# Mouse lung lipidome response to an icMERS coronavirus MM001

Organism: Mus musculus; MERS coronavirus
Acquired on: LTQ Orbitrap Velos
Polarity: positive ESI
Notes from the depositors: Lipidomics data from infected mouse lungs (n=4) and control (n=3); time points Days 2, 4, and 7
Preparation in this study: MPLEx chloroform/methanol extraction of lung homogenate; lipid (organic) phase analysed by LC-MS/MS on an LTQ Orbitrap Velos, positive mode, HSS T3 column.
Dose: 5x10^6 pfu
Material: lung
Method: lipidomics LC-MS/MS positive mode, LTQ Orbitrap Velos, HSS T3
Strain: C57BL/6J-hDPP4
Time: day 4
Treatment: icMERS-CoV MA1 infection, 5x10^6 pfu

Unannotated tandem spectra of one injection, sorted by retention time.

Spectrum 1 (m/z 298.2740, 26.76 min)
M/Z;Intensity
92.9298;3
100.0564;3
156.8731;3
172.1325;5
184.0714;7
192.0313;4
221.8641;3
280.2629;8
298.2739;100

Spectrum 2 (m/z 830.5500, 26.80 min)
M/Z;Intensity
184.1168;16
185.0830;1
496.4720;5
645.6523;4
672.6034;1
674.6080;4
686.6514;1
689.7069;3
690.5922;1
700.5924;1
702.6995;1
704.6027;1
712.6310;1
730.6497;2
740.6667;1
771.6284;4
794.7117;13
795.7209;2
796.7343;8
798.6875;1
812.6796;100
813.4061;6

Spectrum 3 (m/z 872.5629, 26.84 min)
M/Z;Intensity
184.0213;13
670.5710;3
672.5582;4
687.7098;8
698.5548;2
700.6865;2
728.5261;4
731.6366;3
746.6027;8
754.6636;4
772.5243;4
784.6077;54
785.4938;2
812.6737;2
813.6350;9
818.7290;2
820.6598;5
836.6683;14
838.6926;14
840.5935;3
854.6577;100
855.7135;3

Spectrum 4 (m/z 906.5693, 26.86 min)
M/Z;Intensity
184.0280;8
506.4731;22
622.5455;23
668.5693;13
674.5594;12
688.5880;13
690.5840;24
716.5703;19
717.5897;13
721.6584;8
734.6183;20
746.6279;100
754.5851;9
760.6155;25
762.5509;33
788.6370;15
790.7183;9
806.6295;20
847.6697;23
870.6825;12
872.7216;9
888.7549;84

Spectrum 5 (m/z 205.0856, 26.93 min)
M/Z;Intensity
135.0516;21
135.0805;44
135.1166;46
141.8385;22
177.1264;35
205.0879;100

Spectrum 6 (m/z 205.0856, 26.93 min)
M/Z;Intensity
109.1449;9
123.1067;4
135.1388;5
149.0305;100
164.1325;8
165.2009;3
186.1077;3
188.1974;6

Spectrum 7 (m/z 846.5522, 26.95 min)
M/Z;Intensity
184.0189;21
594.4562;3
605.5437;3
634.5165;6
646.5323;4
660.5107;5
661.6719;15
674.5317;5
686.6621;4
690.5464;5
705.5769;6
728.5551;6
756.6771;4
758.5693;12
774.6062;4
786.7028;3
787.5938;9
794.6251;6
810.6625;13
812.6787;20
828.6406;100
829.6296;10

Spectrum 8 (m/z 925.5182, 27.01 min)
M/Z;Intensity
104.1069;3
125.0001;3
140.1469;3
184.0730;100
185.0767;10
262.0506;10
263.0494;4
279.1546;2
321.2054;4
341.3030;3
342.0898;3
461.2079;3
467.3728;4
468.3775;8
475.2220;3
479.2177;3
493.2247;2
580.7583;2
586.6566;3
643.4072;10
661.4075;4
742.5310;4

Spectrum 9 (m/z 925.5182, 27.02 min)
M/Z;Intensity
468.5490;14
609.5165;9
641.5673;8
643.5337;37
665.6500;15
693.6226;9
740.6644;19
765.5852;12
784.4805;20
837.8159;9
838.7585;11
865.5905;30
866.6923;48
867.6791;8
881.7261;7
889.8065;13
891.7555;8
893.7235;10
906.7993;19
907.7292;100
908.9580;15
916.4235;7

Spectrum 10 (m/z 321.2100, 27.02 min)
M/Z;Intensity
320.2024;1
320.2191;1
320.2373;1
320.2542;1
320.3141;100
320.3757;1
320.3922;1
321.2102;21
321.3169;12

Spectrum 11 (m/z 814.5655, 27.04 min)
M/Z;Intensity
184.0691;15
185.0658;1
390.3422;1
532.4254;2
574.5386;1
629.6818;10
655.6543;1
673.7181;9
674.6010;24
700.6532;1
714.6051;49
716.6290;2
754.6882;1
755.6265;6
756.5686;1
760.6761;1
770.6641;1
771.6365;2
778.6609;10
780.6246;1
796.7043;100
797.7441;2

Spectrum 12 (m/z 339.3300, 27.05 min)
M/Z;Intensity
171.0070;5
185.0077;9
195.2437;2
199.1702;6
213.1108;3
223.2643;2
225.1303;3
227.1363;4
239.2484;3
241.1685;4
247.2380;3
255.2019;4
265.3268;7
269.1105;3
279.2639;9
283.2621;5
295.2687;2
297.2633;7
321.3963;100
322.4014;5
335.2557;3
337.2295;8
